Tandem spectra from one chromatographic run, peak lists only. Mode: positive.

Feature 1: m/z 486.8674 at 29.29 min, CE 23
57.972 = 78, 61.954 = 82, 301.027 = 96, 305.240 = 89, 382.854 = 94, 456.209 = 100

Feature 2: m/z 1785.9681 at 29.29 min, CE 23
224.943 = 93, 237.035 = 89, 250.903 = 82, 273.794 = 92, 311.936 = 99, 325.845 = 93, 332.160 = 85, 392.780 = 85, 583.489 = 87, 912.093 = 100

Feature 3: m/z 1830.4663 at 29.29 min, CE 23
242.898 = 91, 248.951 = 95, 348.470 = 84, 419.885 = 87, 1761.594 = 100

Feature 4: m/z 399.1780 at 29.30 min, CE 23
72.010 = 2, 146.060 = 2, 152.992 = 2, 222.741 = 3, 307.356 = 3, 399.177 = 100

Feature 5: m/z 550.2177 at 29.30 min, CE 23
228.934 = 94, 261.784 = 90, 275.220 = 100, 364.199 = 100

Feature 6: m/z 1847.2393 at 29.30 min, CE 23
217.939 = 87, 413.008 = 75, 480.039 = 100, 480.122 = 92, 530.615 = 71, 577.718 = 74, 690.582 = 79, 729.519 = 84, 801.881 = 74, 1114.776 = 86, 1743.677 = 89

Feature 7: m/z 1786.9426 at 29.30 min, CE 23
152.274 = 78, 178.954 = 75, 199.413 = 75, 201.132 = 68, 225.604 = 75, 261.284 = 71, 471.719 = 100, 603.324 = 78, 873.896 = 80, 996.064 = 95, 1362.690 = 77, 1773.645 = 83

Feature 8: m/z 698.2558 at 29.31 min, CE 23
166.980 = 36, 203.970 = 39, 239.095 = 68, 260.035 = 36, 295.104 = 88, 333.052 = 38, 369.122 = 100, 609.349 = 37

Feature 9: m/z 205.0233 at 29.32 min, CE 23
61.019 = 12, 88.978 = 15, 118.122 = 12, 205.023 = 100

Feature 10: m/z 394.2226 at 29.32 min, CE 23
208.860 = 91, 296.311 = 100, 352.265 = 94

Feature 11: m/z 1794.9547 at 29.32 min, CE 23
178.754 = 79, 210.137 = 85, 274.277 = 81, 274.564 = 84, 300.393 = 80, 345.802 = 78, 348.983 = 79, 490.086 = 85, 513.384 = 71, 987.443 = 100, 1240.157 = 85, 1263.807 = 80, 1400.412 = 84

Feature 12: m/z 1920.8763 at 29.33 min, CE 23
171.860 = 47, 202.066 = 100, 306.330 = 60, 387.326 = 54, 539.448 = 52, 624.782 = 70, 1909.996 = 65

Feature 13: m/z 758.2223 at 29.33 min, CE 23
149.045 = 10, 167.056 = 11, 202.066 = 7, 221.085 = 13, 225.044 = 10, 232.868 = 4, 239.096 = 17, 281.050 = 24, 295.103 = 7, 299.041 = 3, 299.062 = 100, 322.726 = 4, 337.754 = 4, 355.070 = 30, 359.029 = 39, 415.037 = 44, 429.089 = 60, 503.107 = 51

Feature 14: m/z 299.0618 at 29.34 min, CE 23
67.032 = 88, 80.927 = 74, 81.085 = 68, 81.113 = 70, 91.924 = 66, 102.051 = 81, 103.977 = 68, 161.194 = 80, 225.127 = 100, 240.884 = 88

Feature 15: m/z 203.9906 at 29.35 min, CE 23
62.968 = 12, 98.857 = 16, 103.990 = 12, 203.991 = 100

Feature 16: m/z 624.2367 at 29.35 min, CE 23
67.938 = 71, 146.037 = 67, 202.066 = 100, 224.796 = 71, 225.801 = 75, 528.172 = 68

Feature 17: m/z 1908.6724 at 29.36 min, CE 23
163.681 = 67, 202.066 = 100, 324.760 = 64, 366.223 = 59, 462.268 = 56, 466.889 = 57, 1571.192 = 64, 1629.703 = 76

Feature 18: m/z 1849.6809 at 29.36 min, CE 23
210.779 = 98, 296.592 = 77, 324.555 = 85, 378.847 = 77, 419.554 = 100, 737.232 = 84, 922.556 = 94, 1004.450 = 100

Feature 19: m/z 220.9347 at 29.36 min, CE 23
90.977 = 100, 92.120 = 18, 168.889 = 21, 202.089 = 42

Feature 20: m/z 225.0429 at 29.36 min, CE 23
169.925 = 33, 221.078 = 27, 225.043 = 100

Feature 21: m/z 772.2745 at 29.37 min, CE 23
107.967 = 99, 117.092 = 70, 269.047 = 79, 269.782 = 80, 281.236 = 84, 629.391 = 93, 638.296 = 79, 649.756 = 100

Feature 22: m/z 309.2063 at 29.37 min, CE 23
50.813 = 91, 64.599 = 95, 69.815 = 98, 99.966 = 87, 155.041 = 100, 160.601 = 82, 197.363 = 93

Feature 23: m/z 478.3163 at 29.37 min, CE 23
83.916 = 98, 96.016 = 90, 97.037 = 100, 111.015 = 80, 131.090 = 94, 150.094 = 81, 164.948 = 83, 324.128 = 95, 403.807 = 86

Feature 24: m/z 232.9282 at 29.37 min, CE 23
204.119 = 83, 228.070 = 100

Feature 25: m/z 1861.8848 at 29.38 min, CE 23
201.070 = 87, 402.930 = 82, 421.581 = 97, 1509.127 = 100, 1568.806 = 92, 1589.626 = 84, 1798.762 = 89

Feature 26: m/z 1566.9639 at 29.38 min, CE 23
160.874 = 43, 176.958 = 45, 202.089 = 100, 205.304 = 50, 229.755 = 50, 407.975 = 50, 1036.627 = 50, 1114.419 = 58, 1246.684 = 55, 1320.222 = 54

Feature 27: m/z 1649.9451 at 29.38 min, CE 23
166.304 = 95, 177.282 = 84, 190.168 = 100, 297.231 = 93, 381.352 = 93, 470.487 = 99, 779.773 = 96

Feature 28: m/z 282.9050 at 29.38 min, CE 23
52.451 = 89, 65.480 = 85, 78.343 = 78, 79.199 = 95, 86.294 = 100

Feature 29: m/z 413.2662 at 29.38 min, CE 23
57.017 = 16, 62.963 = 19, 93.934 = 17, 201.069 = 17, 217.896 = 17, 319.751 = 18, 413.265 = 100

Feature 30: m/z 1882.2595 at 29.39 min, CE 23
257.962 = 88, 316.956 = 94, 341.534 = 86, 386.440 = 84, 762.016 = 87, 1418.526 = 100

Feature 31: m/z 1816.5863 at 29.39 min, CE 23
173.733 = 79, 174.699 = 81, 284.397 = 79, 290.452 = 78, 334.378 = 80, 423.075 = 97, 444.760 = 79, 562.851 = 93, 582.670 = 85, 1435.490 = 100, 1614.113 = 94

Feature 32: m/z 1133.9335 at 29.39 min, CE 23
123.081 = 57, 202.066 = 100, 293.900 = 63, 311.008 = 65, 515.332 = 63, 559.705 = 71, 957.101 = 62

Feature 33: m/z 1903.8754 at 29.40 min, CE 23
152.423 = 95, 405.958 = 89, 451.967 = 95, 589.171 = 94, 900.869 = 100

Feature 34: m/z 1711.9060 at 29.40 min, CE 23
176.250 = 64, 194.442 = 62, 202.089 = 100, 259.960 = 51, 279.995 = 66, 1416.532 = 67

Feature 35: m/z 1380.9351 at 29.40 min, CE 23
233.108 = 79, 406.180 = 87, 512.750 = 86, 572.763 = 95, 805.115 = 87, 929.221 = 89, 929.941 = 87, 971.425 = 87, 1019.728 = 100

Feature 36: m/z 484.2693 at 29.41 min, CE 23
66.032 = 72, 77.106 = 78, 150.904 = 73, 354.090 = 86, 484.276 = 100

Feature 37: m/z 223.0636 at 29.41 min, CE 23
72.928 = 13, 122.077 = 15, 155.135 = 14, 223.063 = 100

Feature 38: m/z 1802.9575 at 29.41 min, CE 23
202.089 = 100, 288.642 = 56, 306.296 = 56, 307.018 = 56, 338.579 = 55, 387.285 = 53, 388.089 = 56, 394.517 = 58, 865.580 = 69, 1649.006 = 67

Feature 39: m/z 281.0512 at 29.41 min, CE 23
74.104 = 49, 175.898 = 51, 202.066 = 100, 281.051 = 80

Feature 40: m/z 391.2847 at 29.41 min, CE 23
71.014 = 70, 74.876 = 73, 92.939 = 87, 113.074 = 80, 167.164 = 85, 282.227 = 100

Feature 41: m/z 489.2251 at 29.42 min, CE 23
53.914 = 8, 198.811 = 7, 240.032 = 7, 260.748 = 7, 289.919 = 8, 400.986 = 9, 489.225 = 100

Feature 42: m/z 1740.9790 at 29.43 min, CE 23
183.373 = 83, 192.124 = 84, 209.761 = 83, 228.944 = 83, 242.361 = 92, 272.587 = 95, 372.151 = 81, 575.410 = 95, 1364.824 = 100

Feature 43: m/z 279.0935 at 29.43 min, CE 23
63.921 = 30, 63.996 = 27, 128.959 = 33, 136.843 = 32, 228.939 = 29, 279.093 = 100

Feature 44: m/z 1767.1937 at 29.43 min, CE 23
151.103 = 96, 155.098 = 87, 166.227 = 100, 261.700 = 87, 359.181 = 92, 384.902 = 91, 1194.930 = 97

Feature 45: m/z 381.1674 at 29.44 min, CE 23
72.992 = 7, 80.101 = 7, 158.852 = 6, 179.145 = 7, 187.051 = 8, 197.892 = 7, 232.217 = 7, 266.263 = 6, 282.101 = 8, 305.980 = 8, 375.804 = 8, 381.168 = 100

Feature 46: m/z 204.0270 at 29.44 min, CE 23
71.015 = 14, 88.978 = 27, 91.117 = 15, 191.100 = 15, 204.027 = 100

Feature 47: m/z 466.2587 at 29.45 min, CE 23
79.032 = 55, 93.940 = 61, 152.936 = 50, 202.066 = 100, 259.148 = 58, 357.837 = 54, 444.997 = 53

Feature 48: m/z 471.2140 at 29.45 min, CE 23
162.893 = 36, 203.071 = 35, 236.174 = 37, 295.177 = 39, 299.145 = 40, 301.079 = 32, 399.343 = 33, 458.425 = 35, 471.214 = 100

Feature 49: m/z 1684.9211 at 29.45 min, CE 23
184.308 = 100, 191.821 = 88, 204.255 = 84, 253.425 = 89

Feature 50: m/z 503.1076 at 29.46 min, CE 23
102.134 = 33, 116.099 = 28, 149.045 = 47, 167.055 = 45, 281.051 = 69, 299.062 = 97, 415.036 = 100, 428.914 = 34

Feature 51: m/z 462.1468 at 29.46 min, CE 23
94.889 = 82, 101.062 = 75, 240.190 = 94, 302.099 = 100, 402.654 = 92

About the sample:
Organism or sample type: Homo sapiens
Acquired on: Thermo Orbitrap Exploris 240
Treatment: mock infection
Material: cultured fibroblast cells
Time: 72 hours post infection
Strain: HFF-hTERT fibroblasts
Sample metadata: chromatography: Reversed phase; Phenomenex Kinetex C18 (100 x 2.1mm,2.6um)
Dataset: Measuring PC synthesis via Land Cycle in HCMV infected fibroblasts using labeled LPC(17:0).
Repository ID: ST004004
